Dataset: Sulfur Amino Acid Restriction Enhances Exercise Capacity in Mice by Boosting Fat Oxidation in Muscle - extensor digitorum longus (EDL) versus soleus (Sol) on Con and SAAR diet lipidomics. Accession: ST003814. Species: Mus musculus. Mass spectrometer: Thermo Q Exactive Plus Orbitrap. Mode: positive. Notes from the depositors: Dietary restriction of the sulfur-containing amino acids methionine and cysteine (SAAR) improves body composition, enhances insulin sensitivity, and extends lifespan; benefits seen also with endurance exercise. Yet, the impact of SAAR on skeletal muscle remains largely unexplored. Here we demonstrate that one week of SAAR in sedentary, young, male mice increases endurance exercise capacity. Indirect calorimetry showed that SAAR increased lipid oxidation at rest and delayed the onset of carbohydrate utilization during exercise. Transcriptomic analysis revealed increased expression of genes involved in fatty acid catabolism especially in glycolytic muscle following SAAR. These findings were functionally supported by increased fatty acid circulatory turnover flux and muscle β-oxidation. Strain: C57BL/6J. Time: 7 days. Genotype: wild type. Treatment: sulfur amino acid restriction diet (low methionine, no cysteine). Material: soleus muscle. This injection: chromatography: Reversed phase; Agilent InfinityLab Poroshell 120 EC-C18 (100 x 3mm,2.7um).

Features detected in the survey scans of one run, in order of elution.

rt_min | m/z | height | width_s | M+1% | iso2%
10.68 | 477.466 | 1.4e5 | 11 | - | -
10.68 | 400.378 | 1.4e5 | 11 | - | -
10.68 | 574.402 | 1.1e5 | 9 | - | -
10.68 | 522.436 | 8.3e4 | 9 | - | -
10.68 | 396.325 | 8.1e4 | 11 | - | -
10.68 | 692.298 | 8.0e4 | 13 | - | -
10.71 | 395.388 | 4.0e5 | 10 | 27 | -
10.71 | 375.325 | 2.7e5 | 92 | - | -
10.71 | 787.702 | 2.5e5 | 17 | - | -
10.71 | 305.247 | 1.0e5 | 68 | - | -
10.71 | 546.371 | 1.0e5 | 7 | - | -
10.71 | 313.216 | 7.4e4 | 10 | - | -
10.71 | 582.509 | 6.9e4 | 58 | - | -
10.73 | 500.430 | 1.7e5 | 17 | 25 | -
10.75 | 701.204 | 1.7e5 | 11 | - | -
10.75 | 703.198 | 1.0e5 | 9 | - | -
10.75 | 982.624 | 6.8e4 | 7 | - | -
10.78 | 298.310 | 1.5e5 | 10 | - | -
10.78 | 339.325 | 1.3e5 | 51 | - | -
10.78 | 411.382 | 8.7e4 | 13 | - | -
10.80 | 267.268 | 1.9e5 | 11 | - | -
10.80 | 674.287 | 1.8e5 | 40 | - | -
10.80 | 346.310 | 9.7e4 | 13 | - | -
10.80 | 650.004 | 7.3e4 | 51 | - | -
10.82 | 363.252 | 2.2e5 | 27 | 23 | -
10.82 | 285.278 | 1.6e5 | 8 | - | -
10.82 | 376.341 | 1.4e5 | 10 | - | -
10.82 | 397.271 | 9.5e4 | 7 | - | -
10.82 | 375.346 | 8.7e4 | 8 | - | -
10.82 | 345.336 | 6.8e4 | 7 | - | -
10.85 | 293.283 | 1.6e5 | 13 | - | -
10.85 | 591.428 | 1.1e5 | 13 | - | -
10.87 | 561.418 | 3.8e5 | 8 | 32 | -
10.87 | 573.418 | 3.5e5 | 10 | 36 | -
10.87 | 547.402 | 2.2e5 | 11 | - | -
10.87 | 496.295 | 2.0e5 | 8 | - | -
10.87 | 407.293 | 1.9e5 | 7 | - | -
10.87 | 575.434 | 1.4e5 | 10 | - | -
10.87 | 519.371 | 1.3e5 | 8 | - | -
10.87 | 385.234 | 1.1e5 | 16 | - | -
10.87 | 705.633 | 1.1e5 | 44 | - | -
10.87 | 255.210 | 9.9e4 | 20 | - | -
10.87 | 619.918 | 7.9e4 | 25 | - | -
10.87 | 645.627 | 7.3e4 | 18 | - | -
10.87 | 556.366 | 6.8e4 | 6 | - | -
10.87 | 719.620 | 6.8e4 | 48 | - | -
10.89 | 423.213 | 5.2e5 | 15 | 27 | 10
10.89 | 301.211 | 2.1e5 | 8 | - | -
10.89 | 471.213 | 2.1e5 | 15 | 34 | -
10.89 | 293.208 | 1.8e5 | 10 | - | -
10.89 | 377.341 | 1.8e5 | 81 | - | -
10.89 | 500.337 | 1.7e5 | 10 | - | -
10.89 | 705.637 | 1.5e5 | 13 | - | -
10.89 | 402.337 | 1.4e5 | 10 | - | -
10.89 | 739.594 | 1.4e5 | 13 | 45 | -
10.89 | 343.294 | 1.2e5 | 11 | - | -
10.89 | 531.271 | 1.1e5 | 14 | - | -
10.89 | 734.097 | 1.1e5 | 10 | - | -
10.89 | 468.228 | 1.0e5 | 6 | - | -
10.89 | 570.382 | 9.9e4 | 7 | - | -
10.89 | 418.279 | 9.5e4 | 33 | - | -
10.89 | 383.214 | 9.0e4 | 6 | - | -
10.89 | 506.347 | 8.1e4 | 13 | - | -
10.89 | 267.120 | 8.0e4 | 23 | - | -
10.89 | 423.324 | 7.6e4 | 28 | - | -
10.89 | 371.326 | 7.6e4 | 20 | - | -
10.89 | 423.177 | 7.3e4 | 37 | - | -
10.89 | 596.524 | 6.9e4 | 60 | - | -
10.89 | 553.389 | 6.7e4 | 10 | - | -
10.92 | 365.105 | 3.7e5 | 417 | - | -
10.92 | 271.241 | 3.7e5 | 10 | 24 | -
10.92 | 441.224 | 3.2e5 | 218 | - | -
10.92 | 366.097 | 2.8e5 | 7 | - | -
10.92 | 401.341 | 2.3e5 | 8 | - | -
10.92 | 794.155 | 2.2e5 | 11 | 37 | -
10.92 | 266.172 | 1.8e5 | 10 | - | -
10.92 | 416.336 | 1.5e5 | 10 | - | -
10.92 | 321.239 | 1.4e5 | 13 | - | -
10.92 | 613.365 | 1.2e5 | 7 | - | -
10.92 | 406.310 | 1.1e5 | 13 | - | -
10.92 | 295.115 | 1.0e5 | 15 | - | -
10.92 | 446.289 | 1.0e5 | 15 | - | -
10.92 | 311.234 | 8.5e4 | 8 | - | -
10.92 | 339.141 | 7.9e4 | 20 | - | -
10.92 | 295.151 | 7.6e4 | 13 | - | -
10.92 | 283.115 | 7.5e4 | 13 | - | -
10.92 | 638.571 | 7.5e4 | 81 | - | -
10.92 | 407.313 | 6.9e4 | 10 | - | -
10.92 | 642.342 | 6.8e4 | 67 | - | -
10.92 | 463.136 | 6.8e4 | 7 | - | -
10.92 | 475.412 | 6.7e4 | 8 | - | -
10.94 | 315.231 | 3.1e5 | 10 | 26 | -
10.94 | 443.220 | 1.8e5 | 7 | - | -
10.94 | 560.394 | 1.2e5 | 11 | - | -
10.94 | 432.331 | 9.1e4 | 11 | - | -
10.94 | 667.603 | 7.3e4 | 101 | - | -
10.96 | 679.635 | 2.0e5 | 13 | 44 | -
10.96 | 964.614 | 1.7e5 | 8 | 63 | -
10.96 | 273.257 | 8.7e4 | 11 | - | -
10.96 | 522.488 | 6.9e4 | 8 | - | -
10.96 | 608.560 | 6.8e4 | 60 | - | -
10.99 | 457.286 | 1.4e5 | 7 | 42 | -
10.99 | 402.321 | 9.7e4 | 8 | - | -
11.01 | 423.419 | 1.8e5 | 14 | 33 | -
11.01 | 526.483 | 1.6e5 | 17 | - | -
11.01 | 414.430 | 1.2e5 | 10 | - | -
11.06 | 269.226 | 8.7e4 | 16 | - | -
11.08 | 557.208 | 2.1e5 | 11 | 22 | -
11.11 | 407.388 | 1.7e5 | 13 | 32 | -
11.11 | 312.325 | 1.3e5 | 13 | - | -
11.11 | 510.488 | 1.2e5 | 33 | 35 | -
11.11 | 810.491 | 1.1e5 | 9 | 57 | -
11.11 | 528.498 | 8.1e4 | 13 | - | -
11.11 | 329.247 | 8.0e4 | 13 | - | -
11.11 | 365.265 | 7.0e4 | 18 | - | -
11.11 | 282.221 | 6.8e4 | 6 | - | -
11.13 | 529.344 | 6.3e5 | 10 | 36 | -
11.13 | 616.448 | 2.3e5 | 10 | 46 | -
11.13 | 602.433 | 1.4e5 | 7 | - | -
11.13 | 630.465 | 8.2e4 | 7 | - | -
11.13 | 421.440 | 7.6e4 | 13 | - | -
11.13 | 628.449 | 7.1e4 | 6 | - | -
11.13 | 452.446 | 6.7e4 | 9 | - | -
11.15 | 430.352 | 8.2e4 | 20 | - | -
11.15 | 702.209 | 7.2e4 | 7 | - | -
11.15 | 498.451 | 6.8e4 | 40 | - | -
11.18 | 319.299 | 3.9e5 | 10 | 26 | -
11.18 | 555.889 | 3.1e5 | 72 | 19 | -
11.18 | 376.318 | 8.2e4 | 9 | - | -
11.20 | 358.307 | 4.6e5 | 10 | 18 | -
11.20 | 386.379 | 2.0e5 | 11 | - | -
11.20 | 505.461 | 9.5e4 | 20 | - | -
11.22 | 592.566 | 6.8e4 | 27 | - | -
11.25 | 353.341 | 1.5e5 | 57 | - | -
11.25 | 340.348 | 1.3e5 | 10 | - | -
11.25 | 402.336 | 7.3e4 | 9 | - | -
11.25 | 425.446 | 7.0e4 | 6 | - | -
11.27 | 435.419 | 4.1e5 | 11 | 33 | -
11.30 | 571.354 | 1.9e5 | 33 | - | -
11.30 | 522.524 | 6.9e4 | 10 | - | -
11.32 | 966.629 | 1.1e5 | 16 | - | -
11.32 | 409.403 | 9.3e4 | 19 | - | -
11.32 | 439.356 | 8.5e4 | 58 | - | -
11.32 | 512.503 | 7.1e4 | 9 | - | -
11.32 | 373.330 | 6.6e4 | 9 | - | -
11.34 | 433.415 | 3.7e5 | 9 | 28 | -
11.34 | 489.427 | 2.1e5 | 10 | - | -
11.34 | 382.307 | 1.7e5 | 9 | - | -
11.34 | 467.445 | 1.4e5 | 11 | - | -
11.34 | 566.550 | 1.1e5 | 11 | - | -
11.34 | 773.731 | 7.9e4 | 26 | - | -
11.37 | 447.430 | 6.1e5 | 9 | 30 | 27
11.37 | 459.417 | 2.6e5 | 10 | 32 | -
11.37 | 459.430 | 2.5e5 | 10 | 31 | -
11.37 | 524.540 | 2.4e5 | 9 | 40 | -
11.37 | 510.524 | 1.9e5 | 9 | 39 | -
11.37 | 324.325 | 1.6e5 | 10 | - | -
11.37 | 482.492 | 1.5e5 | 9 | 41 | -
11.37 | 461.446 | 1.3e5 | 9 | - | -
11.37 | 308.143 | 9.3e4 | 7 | - | -
11.37 | 537.487 | 7.8e4 | 20 | - | -
11.37 | 484.472 | 7.3e4 | 9 | - | -
11.37 | 624.591 | 6.7e4 | 21 | - | -
11.39 | 642.210 | 4.9e5 | 9 | 50 | 28
11.39 | 536.540 | 1.7e5 | 11 | 42 | -
11.39 | 608.597 | 1.0e5 | 17 | 53 | -
11.39 | 572.357 | 8.2e4 | 34 | - | -
11.42 | 298.310 | 3.6e5 | 9 | 19 | -
11.42 | 507.477 | 3.1e5 | 14 | 30 | -
11.42 | 524.503 | 2.9e5 | 14 | 47 | -
11.42 | 331.299 | 1.1e5 | 90 | - | -
11.42 | 606.582 | 7.2e4 | 13 | - | -
11.44 | 594.581 | 2.8e5 | 16 | 39 | -
11.44 | 580.566 | 1.4e5 | 14 | 48 | -
11.44 | 319.284 | 6.8e4 | 54 | - | -
11.46 | 449.337 | 3.2e5 | 13 | 33 | -
11.46 | 550.409 | 1.3e5 | 13 | - | -
11.46 | 819.516 | 1.1e5 | 9 | - | -
11.46 | 345.314 | 1.1e5 | 72 | - | -
11.46 | 473.337 | 9.7e4 | 11 | - | -
11.46 | 365.341 | 9.6e4 | 24 | - | -
11.46 | 423.361 | 8.1e4 | 17 | - | -
11.46 | 629.561 | 8.1e4 | 7 | - | -
11.46 | 532.399 | 6.6e4 | 10 | - | -
11.49 | 429.239 | 5.2e5 | 11 | 31 | -
11.49 | 261.148 | 4.1e5 | 10 | 16 | -
11.49 | 536.394 | 2.7e5 | 10 | - | -
11.49 | 480.368 | 2.6e5 | 13 | 27 | -
11.49 | 408.325 | 2.4e5 | 11 | - | -
11.49 | 495.268 | 2.4e5 | 11 | - | -
11.49 | 391.038 | 2.1e5 | 9 | - | -
11.49 | 518.383 | 1.8e5 | 10 | - | -
11.49 | 422.326 | 1.6e5 | 10 | - | -
11.49 | 520.435 | 1.4e5 | 13 | 30 | -
11.49 | 495.430 | 1.0e5 | 11 | - | -
11.49 | 705.632 | 9.0e4 | 31 | - | -
11.49 | 673.586 | 8.6e4 | 10 | - | -
11.49 | 408.310 | 7.9e4 | 6 | - | -
11.51 | 522.378 | 2.1e5 | 11 | 34 | -
11.51 | 391.529 | 1.9e5 | 13 | - | -
